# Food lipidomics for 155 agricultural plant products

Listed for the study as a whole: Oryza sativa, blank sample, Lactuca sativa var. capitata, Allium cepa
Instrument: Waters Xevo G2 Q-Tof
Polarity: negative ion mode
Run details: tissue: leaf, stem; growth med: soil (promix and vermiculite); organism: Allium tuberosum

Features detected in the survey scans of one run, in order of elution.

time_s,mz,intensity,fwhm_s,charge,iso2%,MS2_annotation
236,1469.013,1.0e3,10,1,-,
236,807.533,8.4e2,16,-,-,
238,821.544,1.1e5,6,1,17,
238,383.354,7.1e3,6,-,-,
238,802.553,4.8e3,8,1,-,
238,935.521,1.7e3,12,-,-,
238,813.516,1.1e3,14,-,-,
239,826.563,5.4e4,8,1,14,
239,712.495,1.8e4,8,-,-,PE 34:3; C39H72NO8P [M-H]-
239,419.354,8.8e3,8,1,-,
239,417.339,2.6e3,10,1,-,
239,749.527,2.4e3,15,-,-,
239,811.521,2.1e3,8,-,-,
239,838.535,2.0e3,14,-,-,
239,1498.044,1.7e3,10,-,-,
239,840.578,1.1e3,15,1,-,
239,845.553,1.1e3,6,-,-,
239,846.546,9.0e2,8,-,-,
241,738.511,4.1e4,8,-,-,PE 36:4; C41H74NO8P [M-H]-
241,685.483,2.7e4,8,1,11,C38H70O8P-
241,747.521,2.1e4,8,-,-,PG 34:1; C40H77O10P [M-H]-
241,740.516,5.0e3,8,-,-,
243,961.614,4.9e4,9,1,18,
243,915.604,4.1e3,7,-,-,
243,975.618,1.4e3,7,-,-,
243,953.596,9.5e2,5,-,-,
245,847.562,3.6e3,7,-,-,
245,711.494,2.7e3,12,-,-,
245,853.573,9.5e2,8,-,-,
248,1560.133,2.8e3,7,1,56,
248,788.525,1.3e3,4,-,-,
249,802.563,9.2e4,7,1,13,
249,797.546,4.3e4,6,1,14,
250,1472.072,3.9e3,6,-,-,
250,1467.055,3.5e3,8,-,-,
250,1469.059,1.5e3,4,-,-,
250,1474.066,1.2e3,10,-,-,
250,1582.123,1.1e3,5,-,-,
252,714.511,9.0e4,7,1,12,C39H73NO8P-
252,823.561,3.6e4,6,1,16,
252,987.632,1.1e4,5,-,-,
252,1493.069,7.3e3,6,1,43,
252,1431.030,2.6e3,6,-,-,
252,840.556,2.2e3,13,-,-,
252,989.646,2.0e3,5,-,-,
252,813.533,1.7e3,10,-,-,
252,743.540,8.3e2,13,-,-,
254,938.619,1.5e3,7,-,-,
255,828.578,1.3e4,12,1,15,
255,687.498,1.5e3,9,-,-,
257,740.526,5.1e3,10,1,-,
257,964.632,2.1e3,5,-,-,
259,749.534,2.4e4,6,1,-,PG 34:0; C40H79O10P [M-H]-
259,849.579,4.4e3,11,1,-,
259,176.843,2.2e3,9,-,-,
259,967.509,1.6e3,7,-,-,
259,866.572,1.6e3,7,-,-,
259,180.839,1.5e3,10,-,-,
259,842.582,1.4e3,12,-,-,
259,819.544,1.0e3,7,-,-,
260,766.544,4.5e3,5,1,14,
260,178.842,3.2e3,12,-,-,
260,531.445,1.7e3,9,-,-,
260,811.559,1.6e3,4,-,-,
260,158.975,1.3e3,10,-,-,
260,100.933,1.1e3,9,1,-,
262,789.532,5.6e3,4,1,42,
262,816.557,4.8e3,7,1,-,
262,854.589,2.4e3,6,1,-,
262,913.540,1.7e3,6,-,-,
263,799.560,3.0e4,6,-,-,
263,728.521,1.4e3,4,-,-,
263,485.401,8.6e2,5,1,-,
264,989.645,3.9e3,5,1,26,
264,445.371,1.5e3,6,1,-,
266,447.386,6.2e3,6,1,-,
266,1354.907,2.9e3,4,1,-,
266,1005.488,1.3e3,7,-,-,
267,951.516,3.9e5,6,1,45,
267,965.533,9.1e3,6,1,50,
267,716.521,2.0e3,6,-,-,
267,1095.390,1.2e3,7,1,-,
268,968.511,5.3e3,9,1,31,
268,953.691,2.5e3,6,-,-,
268,1001.542,1.1e3,7,-,-,
270,1065.492,6.4e3,7,1,53,
270,989.547,2.1e3,6,-,-,
270,941.485,2.1e3,10,1,68,
270,1002.542,1.3e3,10,-,-,
271,991.537,1.9e3,6,1,-,
272,804.576,6.5e3,11,1,-,
272,180.841,1.2e3,7,-,-,
273,825.575,1.3e4,4,1,15,
273,842.570,2.4e3,4,1,-,
273,815.547,2.2e3,4,-,-,
274,671.475,8.9e2,7,1,-,
276,742.542,1.3e4,5,1,-,
277,965.644,2.7e3,4,1,-,
278,830.594,1.5e4,8,1,16,PC 36:2; C44H84NO8P [M+HCOO]-
279,820.565,1.2e3,11,-,-,
